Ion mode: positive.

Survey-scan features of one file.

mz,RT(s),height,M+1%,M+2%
275.991,76,5.8e1,-,-
141.959,76,2.7e1,-,-
487.042,76,2.2e1,-,-
102.056,76,1.4e1,-,-
738.152,76,4.6e1,-,-
397.039,76,3.4e1,-,-
325.108,76,3.2e1,-,-
576.095,76,2.9e1,-,-
490.175,77,3.9e1,-,-
837.119,77,2.1e1,-,-
524.201,77,1.7e1,-,-
525.158,77,1.6e1,-,-
127.039,77,5.4e1,-,-
384.090,77,1.8e1,-,-
134.042,78,2.8e1,-,-
247.044,78,2.1e1,-,-
163.063,78,1.7e1,-,-
305.999,78,2.5e1,-,-
145.047,79,3.3e1,-,-
101.023,79,2.0e1,-,-
308.087,79,5.0e1,-,-
461.213,79,2.5e1,-,-
545.053,79,1.6e1,-,-
109.026,79,1.5e1,-,-
124.039,80,5.6e1,-,-
350.072,80,3.7e1,-,-
175.114,81,3.0e1,-,-
451.056,81,2.8e1,-,-
115.038,81,2.7e1,-,-
393.970,81,2.2e1,-,-
383.074,81,5.1e1,-,-
591.065,81,2.1e1,-,-
588.060,82,2.4e1,-,-
426.012,82,1.4e1,-,-
397.021,82,2.2e1,-,-
175.028,82,2.0e1,-,-
115.041,82,1.9e1,-,-
335.956,83,1.9e1,-,-
396.031,84,2.9e1,-,-
141.959,84,3.8e1,-,-
408.000,85,2.3e1,-,-
152.054,85,1.6e1,-,-
147.072,85,3.2e1,-,-
115.038,85,2.3e1,-,-
102.090,85,1.8e1,-,-
104.053,86,5.3e1,-,-
189.034,86,2.3e1,-,-
382.077,87,4.0e1,-,-
102.054,87,1.5e1,-,-
419.958,87,2.3e1,-,-
369.954,87,1.4e1,-,-
175.115,87,1.4e1,-,-
148.059,88,5.6e1,-,-
601.065,88,3.4e1,-,-
187.020,88,3.4e1,-,-
166.056,88,1.6e1,-,-
454.982,88,1.6e1,-,-
222.059,88,5.9e1,-,-
450.982,88,5.0e1,-,-
170.017,88,3.7e1,-,-
320.144,88,2.5e1,-,-
464.978,88,2.4e1,-,-
227.013,89,6.2e1,-,-
123.004,89,3.4e1,-,-
243.994,89,3.1e1,-,-
189.039,89,2.3e1,-,-
116.073,89,1.7e1,-,-
147.077,89,3.5e1,-,-
187.106,89,2.4e1,-,-
673.172,90,6.7e1,39,-
215.014,90,4.7e1,-,-
406.150,90,3.2e1,-,-
442.971,90,2.4e1,-,-
322.001,90,1.6e1,-,-
147.028,90,5.3e1,-,-
589.066,90,4.8e1,-,-
104.106,91,3.9e1,-,-
277.033,91,4.9e1,-,-
426.005,91,3.1e1,-,-
201.959,93,1.7e1,-,-
143.955,94,1.5e1,-,-
337.085,95,1.5e1,-,-
495.027,95,1.4e1,-,-
256.130,96,5.7e1,-,-
166.062,96,3.6e1,-,-
189.034,96,1.4e1,-,-
143.029,96,1.3e1,-,-
157.012,97,1.3e1,-,-
228.966,98,3.1e1,-,-
396.037,98,3.0e1,-,-
170.082,98,1.9e1,-,-
147.042,99,1.7e1,-,-
643.173,100,3.2e1,-,-
130.966,100,2.0e1,-,-
514.119,100,1.5e1,-,-
113.964,100,3.0e1,-,-
124.048,100,2.9e1,-,-
102.091,101,2.1e1,-,-
139.001,101,1.4e1,-,-
128.950,101,1.9e1,-,-
